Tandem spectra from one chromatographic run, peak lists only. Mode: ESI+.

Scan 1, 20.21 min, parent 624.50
- 355.0673 (63)
- 600.4679 (54)
- 601.4615 (49)
- 605.3979 (43)
- 610.1797 (100)
- 611.1852 (62)
- 612.1794 (42)
- 615.4394 (60)
- 617.4512 (53)
- 621.3970 (88)

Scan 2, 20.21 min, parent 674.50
- 184.0742 (57)
- 390.9884 (10)
- 516.0522 (24)
- 517.0518 (13)
- 584.4745 (10)
- 665.4288 (12)
- 666.0776 (10)
- 668.0757 (100)
- 669.0804 (54)
- 670.0822 (18)

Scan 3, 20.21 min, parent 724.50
- 184.0735 (35)
- 628.5004 (42)
- 668.0787 (100)
- 669.0731 (52)
- 702.5454 (44)
- 709.4511 (51)
- 713.5038 (68)
- 714.5032 (32)
- 716.5421 (34)
- 717.5514 (31)

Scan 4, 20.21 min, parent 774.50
- 672.5325 (44)
- 753.4764 (100)
- 754.4865 (49)
- 755.4979 (32)
- 758.2250 (47)
- 758.5671 (51)
- 759.2211 (51)
- 759.5048 (49)
- 760.2310 (39)
- 760.5680 (31)

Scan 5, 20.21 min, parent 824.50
- 184.0717 (86)
- 802.4202 (85)
- 803.5920 (92)
- 804.6168 (67)
- 810.5383 (94)
- 811.5371 (85)
- 812.5409 (75)
- 814.5352 (61)
- 815.6312 (64)
- 820.6114 (100)

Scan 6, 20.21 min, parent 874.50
- 599.5037 (100)
- 628.5397 (75)
- 854.5715 (67)
- 855.4279 (74)
- 856.5372 (83)
- 857.5463 (85)
- 859.5435 (76)
- 860.5571 (78)
- 866.5203 (79)
- 869.5648 (93)

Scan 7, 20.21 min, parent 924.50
- 627.5419 (50)
- 901.5677 (37)
- 906.2662 (26)
- 906.6572 (100)
- 907.2330 (28)
- 907.4616 (26)
- 907.6783 (30)
- 910.5470 (36)
- 916.3176 (26)
- 922.0012 (28)

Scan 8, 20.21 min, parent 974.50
- 668.0721 (89)
- 669.0766 (54)
- 953.4724 (100)
- 953.5907 (53)
- 955.6083 (92)
- 957.5984 (94)
- 960.1210 (59)
- 961.6050 (59)
- 964.6473 (71)
- 967.4891 (53)

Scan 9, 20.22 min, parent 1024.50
- 548.3577 (49)
- 1000.6352 (100)
- 1001.6235 (57)
- 1002.6006 (46)
- 1003.6503 (84)
- 1004.5863 (69)
- 1006.5428 (54)
- 1006.7789 (74)
- 1010.5362 (63)
- 1012.6146 (52)

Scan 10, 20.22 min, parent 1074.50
- 548.3527 (49)
- 563.2366 (39)
- 668.0802 (100)
- 1052.6469 (49)
- 1054.7395 (69)
- 1057.6421 (41)
- 1058.8683 (41)
- 1061.6661 (49)
- 1067.6118 (52)
- 1069.7433 (50)

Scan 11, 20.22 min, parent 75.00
- 53.0011 (14)
- 53.0370 (6)
- 57.0656 (6)
- 59.0487 (100)
- 60.0519 (15)
- 61.0248 (4)
- 65.0388 (5)
- 69.0447 (17)
- 70.0636 (7)
- 72.0808 (4)

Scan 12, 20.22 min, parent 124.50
- 58.0659 (68)
- 59.0494 (67)
- 65.0392 (47)
- 73.0648 (46)
- 91.0538 (23)
- 108.0778 (17)
- 114.0899 (19)
- 118.0869 (100)
- 121.0291 (33)
- 122.0962 (40)

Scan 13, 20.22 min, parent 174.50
- 73.0665 (13)
- 102.0928 (17)
- 123.0839 (11)
- 135.0441 (22)
- 149.0241 (44)
- 156.0824 (16)
- 158.0940 (18)
- 158.1564 (100)
- 162.1165 (14)
- 163.0399 (15)

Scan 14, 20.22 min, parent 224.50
- 121.0290 (19)
- 129.0683 (15)
- 149.0237 (95)
- 159.0661 (20)
- 177.1287 (20)
- 205.1591 (100)
- 207.1725 (19)
- 217.1080 (16)
- 219.1781 (18)
- 220.1804 (33)

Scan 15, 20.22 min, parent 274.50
- 57.0694 (4)
- 121.0277 (3)
- 149.0222 (100)
- 150.0246 (18)
- 158.1521 (4)
- 201.0455 (3)
- 205.0858 (7)
- 256.2993 (8)
- 270.2778 (25)
- 271.2820 (5)

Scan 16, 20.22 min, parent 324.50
- 106.0843 (38)
- 147.0802 (33)
- 197.9288 (30)
- 263.2341 (35)
- 281.2460 (100)
- 301.1406 (51)
- 304.2983 (63)
- 313.2324 (31)
- 317.1136 (60)
- 321.2378 (53)

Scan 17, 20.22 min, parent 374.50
- 149.0230 (100)
- 199.9257 (36)
- 319.2917 (21)
- 331.2628 (23)
- 335.2545 (19)
- 341.1080 (20)
- 351.9292 (26)
- 355.0840 (37)
- 360.3701 (26)
- 366.2990 (34)

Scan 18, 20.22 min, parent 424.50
- 239.1511 (36)
- 279.2314 (34)
- 357.2764 (38)
- 375.3003 (48)
- 385.3179 (61)
- 403.3384 (100)
- 411.3250 (46)
- 413.3403 (67)
- 414.3396 (36)
- 421.3292 (42)

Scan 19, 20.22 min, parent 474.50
- 341.0169 (56)
- 411.3261 (44)
- 429.3357 (67)
- 445.1222 (61)
- 447.3466 (100)
- 448.3419 (43)
- 449.3547 (50)
- 463.3387 (45)
- 465.3580 (92)
- 466.3446 (58)

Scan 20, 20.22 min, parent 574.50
- 371.2274 (43)
- 550.6265 (50)
- 556.4432 (100)
- 557.4468 (44)
- 559.4706 (74)
- 561.3835 (42)
- 561.4843 (37)
- 562.3301 (34)
- 569.4347 (30)
- 571.3335 (31)

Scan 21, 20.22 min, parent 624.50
- 355.0724 (94)
- 600.4648 (42)
- 605.3911 (49)
- 610.1872 (100)
- 611.1879 (74)
- 612.1876 (45)
- 615.4374 (77)
- 617.4467 (56)
- 619.4780 (40)
- 621.3968 (77)

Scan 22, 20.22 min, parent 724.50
- 184.0737 (44)
- 668.0772 (100)
- 669.0812 (49)
- 702.5477 (41)
- 706.0344 (34)
- 709.4487 (64)
- 713.4918 (69)
- 715.5015 (33)
- 716.5242 (47)
- 722.5141 (33)

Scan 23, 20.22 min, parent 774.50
- 184.0721 (32)
- 672.5247 (47)
- 716.5484 (41)
- 751.4642 (32)
- 753.4760 (100)
- 754.4824 (42)
- 757.4459 (36)
- 758.2278 (72)
- 760.5748 (45)
- 768.4960 (33)

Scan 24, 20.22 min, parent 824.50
- 184.0723 (76)
- 802.5925 (65)
- 803.5871 (77)
- 804.0082 (63)
- 804.5880 (93)
- 805.5657 (62)
- 812.5271 (100)
- 814.5333 (65)
- 815.5337 (68)
- 817.6420 (75)

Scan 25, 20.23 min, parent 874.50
- 599.4990 (73)
- 600.5060 (58)
- 854.5671 (64)
- 855.5585 (100)
- 856.5457 (50)
- 857.5195 (68)
- 858.5392 (61)
- 861.6082 (54)
- 869.5349 (59)
- 871.0859 (49)

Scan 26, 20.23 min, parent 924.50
- 627.5342 (37)
- 901.4535 (34)
- 901.5460 (33)
- 903.5311 (44)
- 906.6752 (100)
- 907.6871 (55)
- 908.2620 (38)
- 909.5308 (49)
- 911.6041 (36)
- 922.0106 (45)

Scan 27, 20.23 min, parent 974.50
- 669.0695 (41)
- 955.5927 (59)
- 957.5944 (38)
- 962.5469 (40)
- 962.6156 (48)
- 963.4813 (73)
- 964.4679 (43)
- 966.6866 (52)
- 970.5916 (100)
- 971.5616 (53)

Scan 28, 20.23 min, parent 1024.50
- 548.3444 (67)
- 1000.6383 (100)
- 1011.5106 (61)
- 1011.7725 (73)
- 1014.5829 (85)
- 1018.4426 (79)
- 1018.6472 (64)
- 1020.5676 (67)
- 1020.7932 (67)
- 1022.6304 (73)

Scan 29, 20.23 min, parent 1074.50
- 668.0901 (80)
- 669.0853 (54)
- 1052.5104 (100)
- 1054.7478 (88)
- 1059.6666 (70)
- 1060.6506 (59)
- 1061.6460 (53)
- 1064.7111 (53)
- 1066.6626 (56)
- 1068.6484 (65)

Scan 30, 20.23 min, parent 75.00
- 51.0232 (4)
- 53.0034 (14)
- 53.0387 (3)
- 59.0500 (100)
- 60.0505 (10)
- 60.0797 (4)
- 61.0297 (6)
- 67.0511 (5)
- 69.0445 (27)
- 70.0652 (5)

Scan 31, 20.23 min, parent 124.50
- 58.0655 (45)
- 59.0481 (75)
- 59.0727 (18)
- 65.0385 (40)
- 73.0652 (44)
- 91.0551 (14)
- 107.0741 (15)
- 108.0806 (16)
- 118.0853 (100)
- 121.0286 (22)

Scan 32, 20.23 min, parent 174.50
- 73.0650 (25)
- 133.0631 (17)
- 135.0443 (23)
- 135.1006 (26)
- 149.0250 (51)
- 157.0889 (14)
- 158.0981 (20)
- 158.1553 (100)
- 162.1152 (24)
- 163.0396 (16)

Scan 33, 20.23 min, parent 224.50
- 129.0667 (19)
- 145.1009 (19)
- 149.0221 (84)
- 159.0644 (30)
- 175.1475 (21)
- 205.1579 (100)
- 217.1056 (25)
- 219.1726 (21)
- 220.1842 (39)
- 222.1110 (17)

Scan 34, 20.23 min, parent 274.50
- 57.0684 (4)
- 95.0843 (2)
- 121.0262 (3)
- 149.0216 (100)
- 150.0253 (22)
- 158.1530 (5)
- 205.0847 (7)
- 256.2955 (5)
- 270.2784 (24)
- 271.2793 (6)

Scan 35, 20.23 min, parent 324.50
- 106.0853 (40)
- 147.0799 (43)
- 197.9278 (29)
- 281.2477 (100)
- 283.2616 (28)
- 299.2597 (29)
- 301.1386 (29)
- 304.3014 (58)
- 317.1144 (60)
- 321.2418 (50)

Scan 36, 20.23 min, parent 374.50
- 112.8949 (20)
- 149.0239 (100)
- 199.9257 (24)
- 351.2953 (19)
- 355.0746 (30)
- 365.2814 (20)
- 366.2987 (52)
- 370.3224 (20)
- 371.2231 (25)
- 371.3228 (19)

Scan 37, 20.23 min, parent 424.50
- 185.1166 (65)
- 239.1463 (44)
- 357.2793 (33)
- 375.2938 (39)
- 385.3141 (44)
- 389.3398 (53)
- 403.3352 (79)
- 413.3394 (67)
- 415.2723 (54)
- 421.3312 (100)

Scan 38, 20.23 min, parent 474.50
- 283.1769 (53)
- 411.3253 (50)
- 429.3361 (84)
- 431.3499 (51)
- 447.3441 (100)
- 448.3484 (50)
- 449.3607 (54)
- 465.3560 (93)
- 466.3460 (57)
- 468.3834 (45)

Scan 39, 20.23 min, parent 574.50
- 279.2338 (36)
- 371.2314 (42)
- 550.6326 (44)
- 556.4418 (100)
- 557.4459 (53)
- 559.4724 (72)
- 560.4750 (36)
- 561.4102 (40)
- 569.4356 (36)
- 571.3340 (42)

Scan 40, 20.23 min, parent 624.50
- 355.0704 (68)
- 356.0709 (35)
- 600.4728 (50)
- 601.4739 (51)
- 610.1918 (100)
- 611.1865 (63)
- 612.1863 (34)
- 615.4412 (55)
- 617.4437 (38)
- 621.4041 (61)

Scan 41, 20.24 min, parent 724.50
- 184.0728 (42)
- 628.4953 (34)
- 668.0709 (100)
- 669.0751 (61)
- 701.5555 (34)
- 702.5319 (32)
- 706.0247 (39)
- 709.4504 (65)
- 711.4832 (43)
- 713.4928 (74)

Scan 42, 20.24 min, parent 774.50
- 184.0718 (52)
- 672.5252 (71)
- 716.5385 (81)
- 753.4684 (100)
- 754.4807 (82)
- 758.2202 (71)
- 759.2397 (61)
- 760.2192 (56)
- 760.5705 (61)
- 762.2270 (52)

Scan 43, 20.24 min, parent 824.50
- 184.0735 (60)
- 802.5967 (55)
- 804.5972 (87)
- 805.6021 (62)
- 810.5198 (100)
- 811.5308 (94)
- 812.5255 (58)
- 815.6276 (69)
- 820.6044 (55)
- 821.6001 (58)

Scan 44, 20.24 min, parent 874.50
- 599.5036 (81)
- 603.5356 (69)
- 627.5397 (54)
- 855.5830 (48)
- 856.5575 (59)
- 859.5365 (61)
- 860.5273 (65)
- 861.4758 (81)
- 867.5716 (100)
- 870.5582 (54)

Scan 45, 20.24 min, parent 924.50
- 627.5424 (89)
- 628.5429 (52)
- 690.3797 (49)
- 901.4919 (91)
- 902.5438 (64)
- 903.5391 (70)
- 907.2807 (54)
- 907.6783 (100)
- 921.3860 (61)
- 922.0369 (55)

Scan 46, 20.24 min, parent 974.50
- 668.0892 (92)
- 950.8270 (68)
- 957.2032 (42)
- 958.1578 (58)
- 959.2360 (47)
- 960.1854 (42)
- 967.6984 (100)
- 968.5248 (42)
- 968.8255 (42)
- 971.5308 (47)

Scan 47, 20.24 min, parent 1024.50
- 942.1501 (93)
- 1003.5047 (96)
- 1003.5913 (72)
- 1010.7414 (63)
- 1011.7065 (100)
- 1015.1879 (67)
- 1017.2993 (60)
- 1021.6323 (60)
- 1021.7537 (93)
- 1022.7068 (70)

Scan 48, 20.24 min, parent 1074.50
- 551.2001 (62)
- 668.0697 (77)
- 1026.0884 (65)
- 1027.0532 (79)
- 1053.7516 (100)
- 1054.6387 (73)
- 1067.6295 (87)
- 1068.6459 (91)
- 1069.6278 (84)
- 1070.6915 (60)

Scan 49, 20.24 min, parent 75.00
- 53.0010 (9)
- 53.0390 (5)
- 55.0540 (3)
- 59.0482 (100)
- 60.0434 (7)
- 61.0284 (8)
- 65.0344 (3)
- 69.0424 (22)
- 70.0654 (3)
- 72.0788 (3)

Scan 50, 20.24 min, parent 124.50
- 58.0662 (49)
- 59.0500 (55)
- 59.0727 (18)
- 65.0398 (42)
- 72.0820 (16)
- 73.0655 (43)
- 108.0817 (22)
- 118.0874 (100)
- 121.0316 (18)
- 122.0979 (27)

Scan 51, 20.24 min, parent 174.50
- 65.0374 (19)
- 73.0631 (20)
- 105.0677 (18)
- 135.0446 (19)
- 135.1038 (24)
- 149.0217 (71)
- 158.1532 (100)
- 162.1104 (24)
- 163.0375 (21)
- 172.0986 (18)

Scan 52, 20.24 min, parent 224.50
- 147.1163 (10)
- 149.0225 (100)
- 150.0226 (12)
- 159.0634 (21)
- 205.1585 (79)
- 206.1628 (15)
- 207.1743 (13)
- 217.1037 (14)
- 219.1744 (15)
- 220.1813 (27)

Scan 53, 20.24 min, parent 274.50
- 57.0691 (4)
- 121.0274 (3)
- 149.0228 (100)
- 150.0267 (8)
- 158.1539 (4)
- 205.0854 (7)
- 251.1960 (2)
- 256.3004 (6)
- 270.2800 (25)
- 271.2825 (6)

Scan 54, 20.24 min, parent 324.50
- 106.0865 (56)
- 147.0820 (47)
- 197.9269 (44)
- 281.2495 (100)
- 283.2652 (39)
- 299.2625 (46)
- 301.1372 (33)
- 304.3015 (60)
- 317.1169 (51)
- 321.2441 (49)

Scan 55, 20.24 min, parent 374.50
- 149.0222 (100)
- 266.9968 (21)
- 351.2849 (22)
- 355.0710 (28)
- 356.0708 (22)
- 363.2983 (21)
- 365.2756 (22)
- 366.2959 (26)
- 367.3045 (27)
- 371.1016 (25)

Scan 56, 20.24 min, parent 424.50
- 239.1461 (100)
- 375.2945 (63)
- 383.2997 (53)
- 385.3068 (51)
- 389.3392 (58)
- 403.3529 (63)
- 407.3345 (56)
- 411.3166 (51)
- 413.3430 (85)
- 421.3295 (84)

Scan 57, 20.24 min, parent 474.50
- 341.0181 (40)
- 429.3367 (65)
- 431.3481 (39)
- 445.1203 (43)
- 447.3483 (100)
- 449.3602 (49)
- 463.3420 (47)
- 465.3581 (90)
- 466.3412 (62)
- 468.3848 (57)

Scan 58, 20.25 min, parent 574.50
- 279.2326 (42)
- 371.2283 (43)
- 550.6318 (54)
- 551.3895 (44)
- 556.4459 (99)
- 557.4523 (70)
- 559.4751 (100)
- 561.3866 (49)
- 563.3337 (40)
- 571.3310 (45)

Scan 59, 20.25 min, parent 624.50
- 355.0712 (69)
- 600.4634 (52)
- 601.4622 (45)
- 610.1840 (100)
- 611.1865 (65)
- 612.1797 (48)
- 615.4402 (56)
- 617.4476 (53)
- 619.4814 (48)
- 621.3975 (66)

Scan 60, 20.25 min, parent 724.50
- 184.0738 (37)
- 628.4962 (26)
- 668.0756 (100)
- 669.0798 (50)
- 702.5339 (33)
- 706.0289 (32)
- 709.4560 (52)
- 711.4693 (26)
- 713.4965 (58)
- 716.5301 (28)

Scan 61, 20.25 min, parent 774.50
- 672.5219 (99)
- 716.5531 (51)
- 753.4725 (100)
- 758.2233 (81)
- 758.5704 (46)
- 759.2172 (56)
- 760.2143 (77)
- 760.5305 (47)
- 761.5531 (51)
- 767.4933 (49)

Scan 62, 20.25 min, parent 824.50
- 184.0735 (83)
- 802.5881 (64)
- 804.5504 (71)
- 804.6091 (51)
- 809.4664 (65)
- 810.5706 (66)
- 811.5140 (61)
- 812.5202 (70)
- 815.6301 (100)
- 817.6414 (63)

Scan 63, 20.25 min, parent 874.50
- 599.5008 (83)
- 600.4990 (68)
- 603.5268 (74)
- 627.5207 (75)
- 855.4493 (58)
- 855.5419 (63)
- 856.5630 (67)
- 866.5240 (73)
- 868.5385 (66)
- 869.5543 (100)

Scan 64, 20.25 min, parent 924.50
- 627.5336 (64)
- 872.2456 (29)
- 905.5215 (31)
- 906.6746 (100)
- 907.5421 (33)
- 909.5372 (47)
- 910.5941 (27)
- 913.6049 (32)
- 914.5864 (28)
- 915.4323 (31)

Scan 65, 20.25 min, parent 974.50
- 668.0707 (100)
- 951.9069 (65)
- 954.7062 (62)
- 954.8444 (57)
- 957.4441 (71)
- 958.5435 (53)
- 959.5934 (86)
- 960.1713 (69)
- 966.7200 (57)
- 968.5999 (58)

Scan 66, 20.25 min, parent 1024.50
- 548.3624 (52)
- 668.0822 (100)
- 1001.6168 (61)
- 1002.5914 (93)
- 1005.6061 (64)
- 1006.5630 (48)
- 1007.6387 (64)
- 1009.7400 (71)
- 1010.7432 (51)
- 1017.6783 (49)

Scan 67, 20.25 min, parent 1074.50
- 669.0646 (66)
- 1026.0448 (56)
- 1051.5959 (66)
- 1056.5199 (90)
- 1056.7336 (60)
- 1060.5992 (87)
- 1063.6704 (60)
- 1064.7821 (53)
- 1066.6068 (53)
- 1069.6536 (100)

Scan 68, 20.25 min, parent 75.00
- 53.0029 (9)
- 53.0404 (6)
- 59.0496 (100)
- 60.0503 (8)
- 60.0812 (4)
- 61.0325 (12)
- 69.0443 (24)
- 70.0659 (5)
- 72.0814 (7)
- 73.0627 (6)

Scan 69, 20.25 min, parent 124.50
- 55.0534 (17)
- 58.0647 (41)
- 59.0486 (68)
- 59.0712 (28)
- 65.0381 (53)
- 73.0634 (34)
- 91.0538 (18)
- 118.0853 (100)
- 121.0301 (30)
- 122.0947 (26)

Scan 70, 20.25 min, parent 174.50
- 73.0634 (20)
- 102.0893 (22)
- 105.0673 (20)
- 135.0422 (24)
- 135.1010 (25)
- 149.0204 (100)
- 158.0988 (23)
- 158.1530 (98)
- 162.1125 (22)
- 163.0380 (26)

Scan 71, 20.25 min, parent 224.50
- 107.0827 (17)
- 129.0697 (17)
- 149.0216 (100)
- 159.0634 (29)
- 161.0939 (20)
- 177.0536 (17)
- 203.1422 (21)
- 205.1560 (88)
- 206.1638 (31)
- 220.1790 (36)

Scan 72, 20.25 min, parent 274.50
- 57.0699 (3)
- 121.0289 (3)
- 149.0231 (100)
- 150.0263 (15)
- 158.1544 (3)
- 201.0448 (2)
- 205.0822 (7)
- 256.2983 (6)
- 270.2805 (21)
- 271.2829 (4)

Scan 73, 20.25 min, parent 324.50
- 106.0862 (50)
- 147.0796 (39)
- 199.1675 (28)
- 269.2434 (32)
- 281.2436 (100)
- 283.2627 (34)
- 301.1393 (52)
- 304.2967 (63)
- 317.1126 (40)
- 321.2378 (55)

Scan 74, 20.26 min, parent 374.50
- 129.0554 (30)
- 149.0234 (100)
- 195.1236 (26)
- 266.9997 (29)
- 349.2670 (30)
- 355.0721 (58)
- 355.2676 (42)
- 363.2963 (31)
- 366.3011 (35)
- 371.1035 (26)

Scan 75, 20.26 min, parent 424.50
- 239.1447 (60)
- 357.2791 (44)
- 385.3088 (55)
- 389.3377 (46)
- 403.3184 (60)
- 407.3401 (42)
- 409.3016 (47)
- 413.3351 (93)
- 415.2731 (49)
- 421.3342 (100)

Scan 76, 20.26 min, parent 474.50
- 283.1740 (58)
- 341.0170 (47)
- 429.0865 (45)
- 429.3324 (64)
- 447.3474 (100)
- 461.3224 (51)
- 465.3576 (72)
- 466.3368 (48)
- 467.3453 (45)
- 468.3840 (53)

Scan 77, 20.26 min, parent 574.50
- 371.2316 (43)
- 550.6297 (44)
- 551.3874 (46)
- 556.4445 (100)
- 557.4507 (73)
- 559.4752 (90)
- 560.4839 (39)
- 561.3836 (39)
- 563.3364 (53)
- 571.3280 (44)

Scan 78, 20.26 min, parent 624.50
- 355.0692 (73)
- 601.4612 (33)
- 605.3808 (40)
- 610.1819 (100)
- 611.1812 (73)
- 612.1788 (49)
- 613.4120 (34)
- 615.4360 (56)
- 617.4516 (37)
- 621.3973 (58)

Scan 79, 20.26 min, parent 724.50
- 184.0750 (38)
- 628.5025 (32)
- 668.0798 (100)
- 669.0790 (60)
- 701.5612 (29)
- 706.0300 (47)
- 709.4486 (48)
- 711.4835 (42)
- 713.5018 (60)
- 714.5033 (27)

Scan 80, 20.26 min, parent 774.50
- 184.0754 (40)
- 672.5315 (69)
- 716.5497 (42)
- 753.4930 (87)
- 755.4246 (40)
- 758.2313 (100)
- 759.2295 (98)
- 760.2292 (85)
- 761.2186 (38)
- 766.4964 (51)

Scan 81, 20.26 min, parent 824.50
- 184.0730 (50)
- 800.5811 (62)
- 801.6028 (59)
- 803.5391 (100)
- 804.5397 (50)
- 811.5291 (49)
- 812.5688 (52)
- 813.5309 (63)
- 815.6238 (84)
- 817.6402 (67)

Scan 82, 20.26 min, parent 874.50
- 599.5002 (100)
- 600.5109 (66)
- 603.5331 (66)
- 760.5859 (65)
- 840.5441 (49)
- 859.5300 (48)
- 860.5125 (60)
- 862.5378 (46)
- 868.5750 (68)
- 870.5628 (52)

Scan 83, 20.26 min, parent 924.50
- 627.5419 (73)
- 628.5424 (62)
- 901.5658 (44)
- 903.5498 (35)
- 906.6818 (100)
- 907.6685 (75)
- 912.5558 (28)
- 912.6299 (31)
- 914.5822 (38)
- 921.3469 (29)

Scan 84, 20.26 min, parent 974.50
- 668.0801 (100)
- 950.6796 (54)
- 952.6738 (60)
- 954.5351 (65)
- 956.4846 (49)
- 958.1171 (56)
- 959.5596 (54)
- 960.1415 (52)
- 966.1685 (47)
- 971.0455 (50)

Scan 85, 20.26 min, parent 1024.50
- 668.0633 (66)
- 956.1904 (51)
- 1000.6341 (100)
- 1001.2711 (57)
- 1001.6476 (69)
- 1006.3391 (43)
- 1008.5220 (43)
- 1009.0064 (62)
- 1014.6606 (52)
- 1016.5644 (58)

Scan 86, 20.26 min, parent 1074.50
- 668.0749 (81)
- 669.0806 (48)
- 1027.0615 (63)
- 1053.4471 (40)
- 1053.7177 (45)
- 1056.6953 (45)
- 1060.3739 (45)
- 1067.6779 (100)
- 1071.7551 (50)
- 1072.8466 (50)

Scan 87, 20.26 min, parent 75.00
- 53.0013 (23)
- 53.0383 (8)
- 58.0274 (6)
- 59.0490 (100)
- 60.0487 (7)
- 60.0803 (8)
- 61.0300 (11)
- 69.0431 (23)
- 70.0656 (8)
- 72.0786 (10)

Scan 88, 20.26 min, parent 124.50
- 58.0653 (61)
- 59.0488 (53)
- 59.0721 (19)
- 65.0385 (48)
- 73.0634 (42)
- 77.0382 (15)
- 91.0551 (18)
- 118.0842 (100)
- 121.0258 (38)
- 122.0953 (23)

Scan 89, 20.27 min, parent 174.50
- 73.0646 (22)
- 102.0874 (17)
- 133.0641 (16)
- 135.0457 (25)
- 135.0994 (20)
- 149.0249 (51)
- 158.0946 (17)
- 158.1538 (100)
- 159.1600 (16)
- 162.1135 (17)

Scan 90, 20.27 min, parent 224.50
- 145.1013 (17)
- 149.0234 (100)
- 159.0664 (29)
- 173.0852 (22)
- 177.0549 (17)
- 177.1243 (19)
- 205.1605 (90)
- 207.1674 (23)
- 217.1102 (25)
- 220.1822 (35)

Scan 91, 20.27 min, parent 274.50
- 57.0704 (4)
- 121.0288 (3)
- 149.0237 (100)
- 150.0267 (13)
- 158.1548 (3)
- 205.0892 (6)
- 237.2224 (2)
- 256.3003 (3)
- 270.2796 (20)
- 271.2850 (5)

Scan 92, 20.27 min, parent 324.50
- 106.0855 (41)
- 147.0804 (35)
- 281.2474 (100)
- 282.2485 (30)
- 283.2613 (46)
- 299.2621 (28)
- 301.1412 (40)
- 304.3006 (52)
- 317.1188 (38)
- 321.2395 (51)

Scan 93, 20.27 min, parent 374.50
- 129.0568 (19)
- 147.0728 (22)
- 149.0246 (100)
- 163.0766 (20)
- 195.1237 (24)
- 267.0003 (19)
- 347.2687 (19)
- 355.0695 (26)
- 363.2942 (24)
- 366.3034 (34)

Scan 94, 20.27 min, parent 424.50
- 239.1469 (90)
- 375.3014 (38)
- 389.3432 (52)
- 401.2644 (37)
- 403.3476 (71)
- 407.3278 (41)
- 409.2865 (38)
- 413.3399 (62)
- 421.3387 (100)
- 422.3430 (33)

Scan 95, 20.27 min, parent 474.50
- 283.1785 (68)
- 429.3393 (87)
- 431.3549 (54)
- 445.1244 (67)
- 447.3479 (100)
- 449.3607 (66)
- 465.3570 (86)
- 466.3440 (56)
- 467.3196 (63)
- 468.3909 (53)

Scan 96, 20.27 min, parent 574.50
- 279.2311 (42)
- 550.6288 (51)
- 551.3768 (42)
- 556.4387 (83)
- 557.4434 (88)
- 559.4668 (100)
- 561.3747 (50)
- 563.3336 (38)
- 569.4316 (42)
- 571.3262 (39)

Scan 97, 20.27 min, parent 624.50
- 355.0698 (62)
- 600.4631 (42)
- 605.3683 (30)
- 610.1853 (100)
- 611.1910 (64)
- 612.1865 (41)
- 615.4352 (54)
- 617.4510 (41)
- 619.4785 (33)
- 621.3978 (36)

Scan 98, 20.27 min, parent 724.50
- 184.0740 (34)
- 628.5005 (24)
- 668.0808 (100)
- 669.0770 (44)
- 702.5446 (29)
- 706.0311 (48)
- 707.0333 (27)
- 709.4452 (45)
- 710.4633 (26)
- 713.5035 (24)

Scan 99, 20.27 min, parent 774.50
- 672.5309 (51)
- 752.5026 (50)
- 753.4866 (100)
- 754.4741 (53)
- 758.2312 (95)
- 758.5729 (61)
- 759.2272 (75)
- 760.2256 (46)
- 760.5477 (78)
- 767.4928 (74)

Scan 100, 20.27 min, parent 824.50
- 184.0751 (61)
- 803.5968 (100)
- 804.6050 (39)
- 805.6113 (43)
- 806.5487 (41)
- 811.5508 (47)
- 817.5232 (44)
- 817.6276 (38)
- 820.5994 (48)
- 822.5420 (46)

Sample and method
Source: Homo sapiens
Acquired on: TripleTOF 5600+
Sample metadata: material: serum; method: SWATH positive mode; clinical group: NASH with hepatocellular carcinoma
Dataset: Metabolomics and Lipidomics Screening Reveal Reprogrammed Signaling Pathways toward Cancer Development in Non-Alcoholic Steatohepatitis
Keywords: NASH, HCC, Cancer, Metabolomics
